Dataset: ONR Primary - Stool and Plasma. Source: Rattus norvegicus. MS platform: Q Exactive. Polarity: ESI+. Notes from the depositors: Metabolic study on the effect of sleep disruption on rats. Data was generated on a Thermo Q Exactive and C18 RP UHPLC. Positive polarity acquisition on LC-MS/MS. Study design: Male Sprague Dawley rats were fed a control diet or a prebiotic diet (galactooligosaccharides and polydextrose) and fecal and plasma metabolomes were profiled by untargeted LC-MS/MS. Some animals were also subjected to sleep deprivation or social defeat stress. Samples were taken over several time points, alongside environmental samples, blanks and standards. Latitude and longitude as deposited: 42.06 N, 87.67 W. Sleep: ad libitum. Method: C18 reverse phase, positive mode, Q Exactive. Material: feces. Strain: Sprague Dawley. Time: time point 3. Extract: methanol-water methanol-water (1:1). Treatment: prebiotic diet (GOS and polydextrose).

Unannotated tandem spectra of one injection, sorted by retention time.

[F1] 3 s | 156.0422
major (50-100%): 72.9378	113.9640	131.9745	156.0422
moderate (15-50%): 90.9482
minor (0-15%): 73.9385	74.0972	108.9586	115.9643	130.0631

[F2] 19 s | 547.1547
major (50-100%): 311.0649
moderate (15-50%): 293.0542	547.1549
minor (0-15%): 158.9965	173.0123	185.0120	191.0229	203.0228	221.0331	251.0439

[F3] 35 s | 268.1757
major (50-100%): 70.0658	84.0815	101.0602	110.0717	169.0972	191.1175	209.0926	209.1295	223.1438	251.1031

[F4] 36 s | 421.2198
major (50-100%): 421.2195
minor (0-15%): 72.0248	84.0811	242.1629	395.2425	403.2105

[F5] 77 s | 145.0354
major (50-100%): 122.0195
minor (0-15%): 84.9603	97.0081	102.9707	145.0357

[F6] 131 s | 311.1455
major (50-100%): 311.1479
moderate (15-50%): 211.0538
minor (0-15%): 55.0550	69.9006	83.0501

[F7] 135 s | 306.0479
major (50-100%): 306.0476
moderate (15-50%): 258.0444	291.0252
minor (0-15%): 70.0658	90.0142	150.0544	210.1488	228.1598	246.1693

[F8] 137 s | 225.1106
major (50-100%): 225.1096
minor (0-15%): 66.0532	98.1285	119.0862	161.0961	170.9572

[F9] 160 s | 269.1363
major (50-100%): 269.1358
moderate (15-50%): 247.0268
minor (0-15%): 159.1174	161.1612	162.0496	251.1799

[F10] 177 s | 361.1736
major (50-100%): 148.0732
moderate (15-50%): 86.0969	153.9331	191.1165	218.0800	233.1265	234.1105	236.0892
minor (0-15%): 57.0283	81.0706

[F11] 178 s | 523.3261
major (50-100%): 140.0684
moderate (15-50%): 523.3264
minor (0-15%): 141.0717	261.0500	313.7331

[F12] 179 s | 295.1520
major (50-100%): 295.1503
moderate (15-50%): 187.1116
minor (0-15%): 95.0860	105.0705	149.0956	209.1333	221.1338	249.1616	251.1802	277.1948

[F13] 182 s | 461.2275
major (50-100%): 72.0815
moderate (15-50%): 89.1079	137.0598
minor (0-15%): 285.1124	327.1231	345.1320	444.2018	461.2277

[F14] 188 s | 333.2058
major (50-100%): 315.1953	333.2044
moderate (15-50%): 81.0705	95.0859	105.0702	121.1014	149.1330	251.1790	297.1848	316.1967

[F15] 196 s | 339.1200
major (50-100%): 75.0270	339.1206
minor (0-15%): 70.0659	126.0916	133.1013	186.1042	191.0824	259.1331	293.1190	321.1145

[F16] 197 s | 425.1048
major (50-100%): 254.0701	361.1437
moderate (15-50%): 236.0596	272.0802	343.1334	379.1541
minor (0-15%): 200.0592	255.0721	362.1479	384.1574

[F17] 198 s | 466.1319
major (50-100%): 254.0707	361.1435
moderate (15-50%): 81.0708	233.1511	236.0601	343.1332	379.1539	437.9138
minor (0-15%): 57.0708

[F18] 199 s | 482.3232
major (50-100%): 482.3289
moderate (15-50%): 208.1669	299.1619
minor (0-15%): 125.9409	138.0914	156.0763	278.2568	297.1453	388.0009	416.9581

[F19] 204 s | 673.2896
major (50-100%): 344.1729
moderate (15-50%): 343.1665
minor (0-15%): 66.8957	215.8301	285.1601	345.1765	469.2582

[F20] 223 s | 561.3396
major (50-100%): 561.3392
minor (0-15%): 50.9339	111.0778	140.0688	225.0480	431.1425

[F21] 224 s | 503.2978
major (50-100%): 503.2953
minor (0-15%): 180.1019	253.7203	472.5279	484.2979	485.2910

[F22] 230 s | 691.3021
major (50-100%): 180.1020
moderate (15-50%): 301.1549
minor (0-15%): 181.1074	240.0195	261.0157	291.1689	389.0046	399.1247	470.2663	640.5195

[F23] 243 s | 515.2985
major (50-100%): 515.2912
minor (0-15%): 66.0437	116.1244	205.9482	418.4015	497.2865

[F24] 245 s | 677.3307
major (50-100%): 180.1019
moderate (15-50%): 371.0901
minor (0-15%): 60.9698	126.0914	139.9465	291.0986	305.1872	324.1077	358.3161	543.3251

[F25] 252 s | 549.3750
major (50-100%): 150.0912	180.1024	197.8403	270.8477	363.2493	476.9252
moderate (15-50%): 175.1203

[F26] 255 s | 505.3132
major (50-100%): 505.3093
moderate (15-50%): 487.3035
minor (0-15%): 56.9581	95.0862	109.1016	121.1016	133.1018	137.8809	149.0961	471.3238

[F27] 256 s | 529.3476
major (50-100%): 180.1021
moderate (15-50%): 61.9108	113.1436	373.7346

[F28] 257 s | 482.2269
major (50-100%): 313.1544
moderate (15-50%): 285.1596
minor (0-15%): 95.0863	106.0657	133.1010	166.0865	180.1022	204.9203	314.1581	346.2003

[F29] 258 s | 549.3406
major (50-100%): 300.1831
moderate (15-50%): 299.1755	301.1895	549.3416
minor (0-15%): 424.2592	425.2671	426.2744

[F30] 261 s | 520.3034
major (50-100%): 520.3059
moderate (15-50%): 456.3069
minor (0-15%): 81.0707	175.1486	183.2091	390.2996	513.6765

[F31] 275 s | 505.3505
major (50-100%): 109.1014	443.3147	486.3442	487.2981
moderate (15-50%): 107.0861	119.0859	121.1017	161.1327	396.7196	468.3299

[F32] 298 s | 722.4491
major (50-100%): 180.1021
moderate (15-50%): 305.1862	430.2698
minor (0-15%): 166.0868	168.1020	181.1056	287.1769	288.1608	293.1863	431.2747

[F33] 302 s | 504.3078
major (50-100%): 504.3107
minor (0-15%): 109.1020	135.1168	147.1174	148.0604	226.0480	253.8687	410.0681	414.2979	486.3198

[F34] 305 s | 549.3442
major (50-100%): 180.1021
moderate (15-50%): 134.0968	257.1648
minor (0-15%): 72.0819	99.0574	186.8096	251.2571	255.2111	305.1889	543.5192

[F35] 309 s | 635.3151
major (50-100%): 349.1435
moderate (15-50%): 224.0595	367.1541
minor (0-15%): 242.0700	254.0700	331.1342	350.1469	385.1438	456.2177	510.2286

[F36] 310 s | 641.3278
major (50-100%): 224.0659	337.1499
moderate (15-50%): 212.0659	315.1679
minor (0-15%): 225.0697	338.1540	349.1501	355.1622

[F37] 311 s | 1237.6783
major (50-100%): 224.0657	315.1682	337.1493
moderate (15-50%): 202.0838	212.0663
minor (0-15%): 148.0734	327.1685	349.1500	856.0746	876.8034

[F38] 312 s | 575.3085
major (50-100%): 315.1679
moderate (15-50%): 283.1304	575.3067
minor (0-15%): 53.9188	91.0532	140.0690	140.1636	148.0734	389.8293

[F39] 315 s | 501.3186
major (50-100%): 501.3133
moderate (15-50%): 70.0659	112.0871
minor (0-15%): 60.0348	77.8891	181.8655	427.8079	439.3185	483.3136

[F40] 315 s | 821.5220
major (50-100%): 447.2426
moderate (15-50%): 429.2323	448.2464
minor (0-15%): 158.0930	698.3190

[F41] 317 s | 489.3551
major (50-100%): 437.9554	465.0854	471.3087
moderate (15-50%): 113.0035	269.0229

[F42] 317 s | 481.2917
major (50-100%): 481.2910
moderate (15-50%): 124.0429
minor (0-15%): 81.0705	95.0860	109.1015	187.8473	280.2565	336.4189	339.2681	462.3011

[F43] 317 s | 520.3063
major (50-100%): 520.3053
minor (0-15%): 315.2281	501.3571

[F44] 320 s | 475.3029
major (50-100%): 81.0706	82.9456	95.0862	109.1017	123.1171	133.1009	447.2420
moderate (15-50%): 149.0964	241.1950	260.1036

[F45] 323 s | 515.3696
major (50-100%): 515.3673
minor (0-15%): 191.1043	223.9205	329.2454	345.2402	347.2564	363.2509	371.2606	431.3117	497.3201

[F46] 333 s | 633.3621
major (50-100%): 140.0681	202.0838	315.1684
moderate (15-50%): 148.0738	216.0995	327.1674	329.1831
minor (0-15%): 305.1102	394.3336	560.9562

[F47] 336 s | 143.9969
major (50-100%): 79.0185	84.9604	88.0238	122.0196
moderate (15-50%): 102.9708	121.9663
minor (0-15%): 56.9657	120.9812	128.0625	134.0130

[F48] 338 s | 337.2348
major (50-100%): 337.2386
moderate (15-50%): 159.1172	319.2432
minor (0-15%): 81.0705	95.0860	121.1014	149.1321	209.1341	213.1641	270.2330

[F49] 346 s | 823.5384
major (50-100%): 431.2468	449.2577
moderate (15-50%): 413.2360	467.2697
minor (0-15%): 395.2255	429.2325	430.2350	447.2415	448.2452	450.2591

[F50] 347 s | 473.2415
major (50-100%): 80.9485
minor (0-15%): 82.9455	437.2638	473.2414

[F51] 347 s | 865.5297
major (50-100%): 80.9485
moderate (15-50%): 437.2627	473.2404
minor (0-15%): 82.9457	473.3214	474.2433

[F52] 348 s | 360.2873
major (50-100%): 360.2882
moderate (15-50%): 81.0705	95.0860	96.0894	109.1015	135.1172	136.1201	148.1203	150.1360	249.1754

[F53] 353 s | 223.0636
major (50-100%): 223.0642
moderate (15-50%): 56.9657	64.9307	79.0549	81.0707	90.8994	95.0857	107.0861	109.1015	127.8594

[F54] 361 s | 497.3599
major (50-100%): 90.9773
minor (0-15%): 81.0707	109.8814	128.0639	148.8071	196.0153	329.2480	353.2713	406.8159

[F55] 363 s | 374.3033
major (50-100%): 81.0706	95.0860	107.0859	135.1170	136.1201	147.1171	149.0964	161.1327	162.1360	374.3062

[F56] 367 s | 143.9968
major (50-100%): 79.0185	84.9603	88.0237	122.0195
moderate (15-50%): 102.9706	121.9663
minor (0-15%): 56.9656	97.0082	120.9810	128.0621

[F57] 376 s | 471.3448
major (50-100%): 66.0833	95.0858	105.0704	107.0865	109.1016	165.0908	264.0614	423.3387	429.2981	430.2999

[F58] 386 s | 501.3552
major (50-100%): 501.3546
minor (0-15%): 61.0793	73.0612	77.9419	87.0882	104.1073	136.1761	140.0331	173.8456	359.6826

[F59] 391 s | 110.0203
major (50-100%): 87.0047
moderate (15-50%): 67.0550
minor (0-15%): 77.9994	81.0705	88.0048	90.9484	96.0099	97.0099

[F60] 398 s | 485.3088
major (50-100%): 485.3044
minor (0-15%): 71.0261	73.9914	149.0802	151.8780	165.1822	467.3169

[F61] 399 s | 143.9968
major (50-100%): 79.0185	84.9603	88.0237	121.9665
moderate (15-50%): 56.9656	102.9705	122.0197
minor (0-15%): 62.9299	120.9654	120.9813

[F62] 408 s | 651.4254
major (50-100%): 149.0961
moderate (15-50%): 245.1535
minor (0-15%): 150.0996	227.1425	263.1641	335.2369	353.2462	376.7303	511.0450

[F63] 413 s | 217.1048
major (50-100%): 217.1047
moderate (15-50%): 80.9485
minor (0-15%): 72.0069	121.1015	166.9624

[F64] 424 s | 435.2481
major (50-100%): 435.2471
minor (0-15%): 107.9528	271.1651	275.0862	299.1963

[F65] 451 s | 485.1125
major (50-100%): 485.1123
minor (0-15%): 53.9449	81.0706	129.8432	220.1040

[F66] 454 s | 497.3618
major (50-100%): 497.3616
moderate (15-50%): 479.3495
minor (0-15%): 147.1139	295.1654	345.2395	480.3534	487.5632

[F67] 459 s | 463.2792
major (50-100%): 463.2784
moderate (15-50%): 299.1952
minor (0-15%): 74.0131	95.9238	96.8589	204.8569	431.3977

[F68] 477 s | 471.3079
major (50-100%): 471.3078
minor (0-15%): 52.9547	101.9193	305.0801

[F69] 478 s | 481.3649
major (50-100%): 481.3657
minor (0-15%): 51.9527	81.0775	115.0345	191.1046	192.1079	230.1597	310.3069	313.2509	329.2453

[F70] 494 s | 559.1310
major (50-100%): 559.1316
minor (0-15%): 76.8620	210.2792	267.6871

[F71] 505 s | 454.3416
major (50-100%): 454.3417
moderate (15-50%): 172.0505
minor (0-15%): 98.1220	288.9257	305.2812	341.8276	363.1574	371.2638	396.7511

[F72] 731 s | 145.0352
major (50-100%): 122.0195
moderate (15-50%): 84.9603
minor (0-15%): 97.0081	102.9708	121.9665	145.0354

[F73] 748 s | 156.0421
major (50-100%): 72.9378	113.9641	131.9744	156.0422
moderate (15-50%): 90.9483
minor (0-15%): 74.0972	108.9587	114.9651	115.9646	130.0631
